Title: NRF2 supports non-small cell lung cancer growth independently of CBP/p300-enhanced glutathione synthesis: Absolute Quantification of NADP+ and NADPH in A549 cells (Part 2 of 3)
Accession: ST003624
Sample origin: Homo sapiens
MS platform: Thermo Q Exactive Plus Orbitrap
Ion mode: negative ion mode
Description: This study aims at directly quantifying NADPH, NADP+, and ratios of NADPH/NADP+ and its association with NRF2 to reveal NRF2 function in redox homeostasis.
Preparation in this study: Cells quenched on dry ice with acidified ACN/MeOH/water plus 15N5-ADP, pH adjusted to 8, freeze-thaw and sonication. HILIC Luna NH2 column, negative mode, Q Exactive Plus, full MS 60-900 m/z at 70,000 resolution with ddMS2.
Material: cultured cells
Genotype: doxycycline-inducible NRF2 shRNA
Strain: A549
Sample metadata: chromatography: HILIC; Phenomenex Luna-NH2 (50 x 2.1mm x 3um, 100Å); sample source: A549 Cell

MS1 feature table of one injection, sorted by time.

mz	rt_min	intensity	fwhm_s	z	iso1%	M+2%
155.002	4.08	3.6e5	7	1	5	-
168.991	4.08	2.6e5	3	-	-	-
111.009	4.08	2.5e5	3	1	6	-
76.970	4.10	3.1e5	3	-	-	-
60.017	4.11	1.7e6	2	-	-	-
61.018	4.12	1.8e6	2	-	-	-
96.970	4.12	4.7e5	4	-	-	-
60.017	4.13	1.8e6	1	-	-	-
61.018	4.13	1.9e6	2	-	-	-
78.959	4.13	5.3e5	2	-	-	-
116.929	4.13	2.4e5	41	-	-	-
155.947	4.14	2.0e6	7	-	-	-
76.970	4.16	3.0e5	3	-	-	-
173.958	4.17	1.2e6	3	-	-	-
370.869	4.17	3.1e5	330	-	-	-
89.025	4.17	2.0e5	15	-	-	-
154.954	4.17	1.2e5	8	-	-	-
278.930	4.17	6.7e4	163	-	-	-
314.929	4.17	6.3e4	123	-	-	-
61.018	4.17	1.9e6	2	-	-	-
60.017	4.17	1.7e6	1	-	-	-
132.982	4.17	3.1e5	5	-	-	-
293.891	4.17	2.0e5	457	-	-	-
96.970	4.18	4.2e5	2	-	-	-
155.947	4.19	1.9e6	3	-	-	-
82.954	4.20	2.8e5	3	-	-	-
258.921	4.20	1.9e5	321	-	-	-
276.932	4.20	1.4e5	127	-	-	-
174.993	4.20	1.8e6	11	-	-	-
76.970	4.20	3.0e5	2	-	-	-
294.889	4.20	1.4e5	366	-	-	-
60.017	4.21	1.6e6	3	1	4	-
94.981	4.21	1.1e6	3	-	-	-
96.970	4.21	4.4e5	3	-	-	-
371.869	4.22	9.0e4	59	-	-	-
78.959	4.23	5.6e5	3	-	-	-
166.975	4.23	1.1e5	3	-	-	-
372.866	4.23	6.2e4	90	-	-	-
61.018	4.24	1.9e6	3	-	-	-
173.958	4.24	1.3e6	6	-	-	-
174.955	4.24	9.4e5	298	-	-	-
73.030	4.24	3.7e5	21	-	-	-
84.952	4.24	9.7e4	35	-	-	-
337.898	4.24	7.4e4	86	-	-	-
155.947	4.25	1.9e6	2	-	-	-
94.981	4.25	1.1e6	3	-	-	-
132.982	4.25	3.5e5	3	-	-	-
402.995	4.25	9.9e4	3	-	-	-
60.017	4.26	1.6e6	1	-	-	-
141.026	4.26	6.6e4	6	-	-	-
96.970	4.27	3.7e5	4	-	-	-
310.036	4.27	1.2e5	16	-	-	-
61.989	4.28	9.7e5	4	-	-	-
76.970	4.29	3.1e5	2	-	-	-
94.981	4.29	1.1e6	3	-	-	-
311.902	4.29	1.2e5	312	-	-	-
155.947	4.30	1.9e6	4	-	-	-
60.017	4.30	1.7e6	3	1	4	-
96.970	4.30	3.6e5	3	-	-	-
401.078	4.30	1.5e5	27	-	-	-
94.981	4.34	1.1e6	1	-	-	-
209.010	4.34	1.1e5	4	-	-	-
60.017	4.35	1.8e6	3	-	-	-
155.947	4.35	1.8e6	2	-	-	-
172.951	4.35	1.1e5	10	-	-	-
61.018	4.35	1.9e6	3	-	-	-
175.043	4.35	1.4e6	7	-	-	-
173.958	4.35	1.2e6	5	-	-	-
76.970	4.35	3.7e5	6	-	-	-
96.970	4.35	3.4e5	4	-	-	-
60.017	4.38	1.7e6	3	-	-	-
61.018	4.38	1.6e6	2	-	-	-
154.942	4.38	1.3e5	5	-	-	-
154.942	4.38	1.3e5	7	-	-	-
78.959	4.39	3.3e5	2	-	-	-
61.989	4.40	9.9e5	16	-	-	-
132.982	4.40	2.8e5	4	-	-	-
76.970	4.42	3.1e5	2	-	-	-
173.958	4.42	1.2e6	8	-	-	-
78.959	4.42	3.4e5	3	-	-	-
172.951	4.42	9.7e4	13	-	-	-
61.018	4.43	1.9e6	1	-	-	-
96.970	4.43	3.2e5	7	-	-	-
61.018	4.45	1.8e6	3	-	-	-
426.023	4.47	1.1e6	4	1	10	3
431.008	4.47	2.8e5	3	1	14	-
448.005	4.47	1.6e5	3	1	11	-
94.981	4.47	1.2e6	2	-	-	-
76.970	4.47	3.3e5	3	-	-	-
155.947	4.48	1.9e6	3	-	-	-
61.018	4.48	1.8e6	6	-	-	-
60.017	4.49	1.8e6	5	-	-	-
60.017	4.51	1.8e6	4	-	-	-
76.970	4.51	2.9e5	2	-	-	-
96.970	4.51	2.7e5	5	-	-	-
380.016	4.51	1.1e5	3	-	-	-
94.981	4.51	1.1e6	3	-	-	-
310.902	4.51	5.6e5	451	-	-	-
336.899	4.51	2.8e5	384	-	-	-
284.057	4.51	9.1e4	3	-	-	-
370.924	4.51	8.1e4	130	-	-	-
328.047	4.52	5.4e5	4	1	19	2
132.982	4.55	3.0e5	7	-	-	-
360.970	4.55	1.7e5	3	-	-	-
174.993	4.56	1.8e6	13	-	-	-
94.981	4.56	1.2e6	3	-	-	-
338.989	4.56	1.2e6	3	1	6	3
78.959	4.56	3.0e5	16	-	-	-
89.025	4.56	1.6e5	2	-	-	-
335.903	4.56	7.8e4	101	1	17	-
76.970	4.57	3.3e5	5	-	-	-
142.021	4.58	1.4e6	6	-	-	-
173.958	4.58	1.3e6	9	-	-	-
96.970	4.58	3.0e5	2	-	-	-
141.012	4.58	2.6e5	8	-	-	-
154.942	4.58	1.6e5	12	-	-	-
154.954	4.58	1.2e5	10	-	-	-
61.018	4.61	1.8e6	2	-	-	-
60.017	4.61	1.7e6	1	-	-	-
110.025	4.61	2.8e5	3	-	-	-
155.947	4.62	1.8e6	3	-	-	-
60.017	4.62	1.9e6	3	1	3	-
174.993	4.62	1.7e6	3	-	-	-
175.043	4.62	1.4e6	4	-	-	-
94.981	4.62	1.2e6	3	-	-	-
343.047	4.62	8.3e5	5	1	20	2
155.002	4.62	3.7e5	8	-	-	-
154.954	4.62	1.2e5	9	-	-	-
299.056	4.62	1.1e5	4	1	20	-
61.018	4.63	1.9e6	3	-	-	-
89.025	4.63	1.8e5	52	-	-	-
154.942	4.64	1.6e5	20	-	-	-
110.025	4.65	1.4e6	2	-	-	-
418.031	4.66	4.4e5	4	1	16	-
386.009	4.66	1.1e5	4	1	12	-
216.052	4.66	6.5e4	4	-	-	-
110.025	4.67	1.6e6	2	1	6	-
175.043	4.67	1.4e6	4	-	-	-
240.052	4.67	1.4e6	4	1	11	1
156.944	4.67	1.4e6	219	-	-	-
173.958	4.67	1.3e6	3	-	-	-
284.041	4.67	6.2e5	4	1	13	3
196.062	4.67	3.3e5	4	1	10	-
364.027	4.67	3.0e5	4	1	14	-
132.982	4.67	3.0e5	7	-	-	-
440.013	4.67	2.3e5	4	1	16	-
128.036	4.67	1.7e5	4	-	-	-
172.950	4.67	1.1e5	18	-	-	-
424.048	4.67	8.1e4	4	1	27	-
543.998	4.67	6.3e4	3	-	-	-
94.981	4.67	1.2e6	3	-	-	-
61.989	4.67	9.7e5	25	-	-	-
83.025	4.67	1.8e5	14	-	-	-
60.017	4.68	1.8e6	1	-	-	-
61.018	4.68	1.9e6	3	-	-	-
155.947	4.71	1.8e6	2	-	-	-
173.958	4.71	1.2e6	4	-	-	-
96.970	4.71	2.4e5	2	-	-	-
141.012	4.71	2.4e5	7	-	-	-
60.017	4.73	1.8e6	6	1	3	-
93.035	4.73	9.8e4	6	-	-	-
61.018	4.74	1.9e6	4	-	-	-
76.970	4.74	3.3e5	3	-	-	-
225.004	4.74	2.8e5	5	1	11	-
338.989	4.74	8.0e4	4	-	-	-
96.970	4.75	2.5e5	3	-	-	-
312.899	4.75	8.3e4	192	-	-	-
155.947	4.76	2.0e6	3	-	-	-
172.952	4.76	8.7e4	3	-	-	-
142.021	4.76	1.4e6	3	-	-	-
94.981	4.76	1.1e6	4	-	-	-
132.982	4.76	3.3e5	8	-	-	-
175.043	4.78	1.4e6	5	-	-	-
61.018	4.78	1.9e6	4	-	-	-
60.017	4.78	1.7e6	2	-	-	-
155.947	4.79	1.7e6	1	-	-	-
142.021	4.80	1.3e6	2	-	-	-
141.024	4.80	1.7e5	5	-	-	-
173.958	4.82	1.2e6	2	-	-	-
155.947	4.83	1.6e6	2	-	-	-
60.017	4.84	1.6e6	1	1	3	-
94.981	4.84	1.2e6	4	-	-	-
78.959	4.85	2.4e5	8	-	-	-
175.043	4.86	1.3e6	8	-	-	-
132.982	4.86	3.4e5	4	-	-	-
60.017	4.87	1.7e6	2	-	-	-
94.981	4.87	1.1e6	5	-	-	-
155.947	4.87	1.9e6	2	-	-	-
142.021	4.87	1.4e6	1	-	-	-
173.958	4.87	1.3e6	11	-	-	-
155.947	4.90	1.8e6	2	-	-	-
60.017	4.90	1.7e6	2	1	2	-
60.017	4.94	1.9e6	7	-	-	-
61.018	4.94	1.9e6	8	-	-	-
83.025	4.94	2.1e5	3	-	-	-
175.043	4.94	1.3e6	6	-	-	-
132.982	4.94	3.5e5	5	-	-	-
96.970	4.94	2.1e5	2	-	-	-
442.018	4.94	1.8e5	5	1	14	-
155.947	4.95	1.8e6	6	-	-	-
60.017	4.95	1.6e6	1	-	-	-
78.959	4.96	2.6e5	3	-	-	-
172.951	4.97	1.0e5	18	-	-	-
76.970	4.99	3.3e5	4	-	-	-
132.982	4.99	3.8e5	3	-	-	-
78.959	4.99	3.0e5	3	-	-	-
96.970	4.99	2.0e5	41	-	-	-
94.981	5.00	1.2e6	2	-	-	-
481.978	5.00	1.1e6	6	1	9	3
503.960	5.00	1.8e5	6	-	-	-
289.470	5.01	2.0e5	5	-	-	-
402.011	5.01	6.7e4	5	-	-	-
76.970	5.01	2.9e5	1	-	-	-
141.012	5.01	2.3e5	6	-	-	-
225.004	5.02	1.5e5	6	1	13	-
83.025	5.04	1.8e5	6	-	-	-
60.017	5.04	1.7e6	2	-	-	-
173.958	5.04	1.2e6	1	-	-	-
132.982	5.04	3.7e5	5	-	-	-
94.981	5.05	1.2e6	4	-	-	-
60.017	5.05	1.7e6	1	-	-	-
175.043	5.07	1.4e6	23	-	-	-
173.958	5.07	1.3e6	1	-	-	-
82.954	5.07	1.4e5	2	-	-	-
338.989	5.07	1.2e5	5	-	-	-
155.002	5.08	4.0e5	8	-	-	-
403.556	5.08	1.1e5	5	2	30	-
73.030	5.08	3.8e5	46	-	-	-
76.970	5.08	3.1e5	5	-	-	-
142.021	5.09	1.4e6	2	-	-	-
173.958	5.09	1.2e6	2	-	-	-
141.025	5.11	7.2e4	5	-	-	-
60.017	5.11	1.8e6	1	-	-	-
172.952	5.11	9.8e4	17	-	-	-
112.986	5.12	1.2e5	74	-	-	-
60.017	5.13	1.8e6	1	-	-	-
78.959	5.13	4.7e5	7	-	-	-
132.982	5.13	3.7e5	3	-	-	-
155.947	5.14	2.0e6	5	-	-	-
76.970	5.14	3.2e5	2	-	-	-
60.017	5.14	1.8e6	2	-	-	-
483.966	5.14	2.2e5	8	-	-	-
216.989	5.14	8.6e4	99	-	-	-
526.926	5.15	8.6e4	8	-	-	-
78.959	5.16	5.5e5	2	-	-	-
290.463	5.16	6.5e4	7	-	-	-
580.931	5.17	1.4e5	7	-	-	-
60.017	5.17	1.7e6	3	-	-	-
402.996	5.17	6.0e5	8	-	-	-
240.977	5.17	1.0e5	8	-	-	-
78.959	5.18	5.4e5	2	-	-	-
289.961	5.19	4.0e5	8	1	5	-
504.944	5.19	3.8e5	8	1	11	5
154.942	5.19	1.3e5	17	-	-	-
403.999	5.19	6.6e4	7	1	33	-
482.962	5.20	2.0e6	8	-	-	-
602.913	5.20	9.2e4	8	-	-	-
484.967	5.20	7.1e4	7	-	-	-
500.964	5.20	6.4e4	7	-	-	-
142.021	5.21	1.3e6	2	-	-	-
243.034	5.21	1.9e5	325	-	-	-
155.947	5.21	1.8e6	2	-	-	-
76.970	5.22	3.0e5	2	-	-	-
61.018	5.22	1.9e6	2	-	-	-
60.017	5.22	1.7e6	1	1	4	-
172.951	5.22	1.0e5	8	-	-	-
173.958	5.23	1.3e6	6	-	-	-
132.982	5.23	3.9e5	6	-	-	-
60.017	5.24	1.9e6	1	-	-	-
155.947	5.24	1.8e6	2	-	-	-
82.954	5.24	1.6e5	27	-	-	-
94.981	5.24	1.2e6	3	-	-	-
60.017	5.25	1.8e6	2	-	-	-
132.982	5.26	3.5e5	3	-	-	-
116.929	5.26	1.7e5	30	-	-	-
61.018	5.26	1.9e6	4	-	-	-
83.025	5.28	1.8e5	3	-	-	-
61.018	5.29	1.9e6	1	-	-	-
155.947	5.29	1.7e6	3	-	-	-
60.017	5.29	2.0e6	9	-	-	-
173.958	5.29	1.3e6	2	-	-	-
172.951	5.29	9.4e4	10	-	-	-
76.970	5.30	2.9e5	2	-	-	-
94.981	5.30	1.2e6	4	-	-	-
132.982	5.33	3.8e5	3	-	-	-
73.030	5.33	3.8e5	19	-	-	-
94.981	5.33	1.1e6	2	-	-	-
76.970	5.34	3.0e5	2	-	-	-
173.958	5.35	1.3e6	2	-	-	-
155.947	5.38	1.8e6	3	-	-	-
142.021	5.38	1.5e6	7	-	-	-
132.982	5.39	3.8e5	7	-	-	-
78.959	5.39	1.8e5	7	-	-	-
173.958	5.39	1.2e6	4	-	-	-
94.981	5.39	1.1e6	4	-	-	-
76.970	5.40	3.3e5	5	-	-	-
61.018	5.41	1.8e6	2	-	-	-
155.002	5.41	3.9e5	13	-	-	-
155.947	5.43	1.7e6	2	-	-	-
243.368	5.43	9.3e4	47	-	-	-
60.017	5.45	1.9e6	1	-	-	-
175.043	5.45	1.3e6	3	-	-	-
173.958	5.45	1.1e6	3	-	-	-
172.952	5.45	8.9e4	7	-	-	-
60.017	5.46	1.7e6	2	-	-	-
142.021	5.47	1.4e6	6	-	-	-
94.981	5.47	1.1e6	3	-	-	-
76.970	5.47	3.2e5	4	-	-	-
78.959	5.49	1.8e5	7	-	-	-
172.951	5.49	9.2e4	17	-	-	-
154.942	5.50	1.2e5	9	-	-	-
94.981	5.50	1.2e6	2	-	-	-
420.093	5.50	3.4e5	9	-	-	-
60.017	5.51	1.8e6	1	-	-	-
61.018	5.52	1.9e6	1	-	-	-
60.017	5.52	1.8e6	4	1	3	-
419.089	5.52	1.5e6	9	-	-	-
173.958	5.53	1.2e6	6	-	-	-
209.041	5.53	8.4e4	7	-	-	-
175.043	5.54	1.4e6	7	-	-	-
155.947	5.55	1.8e6	7	-	-	-
132.982	5.56	4.1e5	5	-	-	-
371.539	5.58	3.5e5	7	-	-	-
76.970	5.58	3.0e5	3	-	-	-
116.929	5.58	1.7e5	107	-	-	-
61.018	5.59	1.8e6	2	-	-	-
94.981	5.60	1.2e6	3	-	-	-
61.018	5.60	2.0e6	6	-	-	-
61.989	5.60	9.7e5	45	-	-	-
155.947	5.62	1.7e6	3	-	-	-
372.040	5.62	9.5e4	7	2	37	-
76.970	5.63	3.0e5	3	-	-	-
94.981	5.63	1.1e6	2	-	-	-
155.947	5.64	1.8e6	2	-	-	-
172.952	5.65	8.4e4	3	-	-	-
132.982	5.67	4.7e5	7	-	-	-
96.970	5.67	1.4e5	4	-	-	-
127.002	5.67	1.9e6	1	-	-	-
155.947	5.68	1.8e6	2	-	-	-
374.993	5.68	1.1e6	385	1	12	-
154.941	5.68	1.3e5	19	-	-	-
360.977	5.68	1.3e5	378	-	-	-
172.951	5.68	9.0e4	12	-	-	-
76.970	5.69	3.1e5	4	-	-	-
78.959	5.69	2.0e5	4	-	-	-
132.982	5.70	4.3e5	6	-	-	-
154.943	5.71	1.3e5	9	-	-	-
136.992	5.71	8.1e4	245	-	-	-
78.959	5.72	2.2e5	1	-	-	-
154.954	5.72	1.2e5	12	-	-	-
61.018	5.75	1.7e6	3	-	-	-
173.958	5.75	1.2e6	2	-	-	-
172.088	5.75	2.0e6	2	-	-	-
60.017	5.75	1.9e6	13	-	-	-
78.959	5.75	1.9e5	2	-	-	-
61.018	5.76	1.9e6	2	-	-	-
155.002	5.76	3.6e5	4	-	-	-
521.008	5.76	7.4e4	11	-	-	-
506.003	5.76	8.1e4	4	-	-	-
60.017	5.78	1.7e6	1	-	-	-
134.048	5.78	9.9e4	11	-	-	-
132.982	5.78	4.0e5	4	-	-	-
83.025	5.78	2.0e5	21	-	-	-
216.989	5.78	1.0e5	29	-	-	-
301.977	5.78	9.3e4	11	-	-	-
426.023	5.78	7.5e4	13	-	-	-
155.947	5.79	1.8e6	4	-	-	-
175.043	5.79	1.4e6	14	-	-	-
173.958	5.79	1.2e6	2	-	-	-
527.971	5.79	6.5e5	13	1	13	4
301.475	5.79	6.4e5	11	-	-	-
603.958	5.79	3.0e5	12	1	20	-
625.940	5.79	2.0e5	12	-	-	-
587.980	5.79	8.1e4	12	-	-	-
523.991	5.80	1.1e5	11	-	-	-
60.017	5.80	1.8e6	1	-	-	-
94.981	5.80	1.2e6	7	-	-	-
293.487	5.80	7.2e4	13	2	32	-
142.021	5.81	1.4e6	4	-	-	-
549.954	5.81	1.4e5	13	1	12	-
82.954	5.81	1.3e5	30	-	-	-
172.951	5.81	9.8e4	10	-	-	-
60.017	5.82	1.7e6	2	-	-	-
141.012	5.82	2.2e5	9	-	-	-
94.981	5.82	1.1e6	3	-	-	-
76.970	5.82	3.2e5	3	-	-	-
61.018	5.83	1.7e6	1	-	-	-
175.043	5.85	1.4e6	3	-	-	-
132.982	5.85	4.1e5	3	-	-	-
60.017	5.86	1.8e6	3	1	3	-
121.030	5.86	1.7e5	151	-	-	-
78.959	5.87	1.6e5	51	-	-	-
172.951	5.87	9.7e4	18	-	-	-
155.947	5.89	1.8e6	3	-	-	-
132.982	5.89	3.4e5	2	-	-	-
76.970	5.89	3.0e5	7	-	-	-
60.017	5.90	1.8e6	7	1	3	-
94.981	5.90	1.1e6	4	-	-	-
141.012	5.90	1.9e5	3	-	-	-
154.941	5.93	1.4e5	7	-	-	-
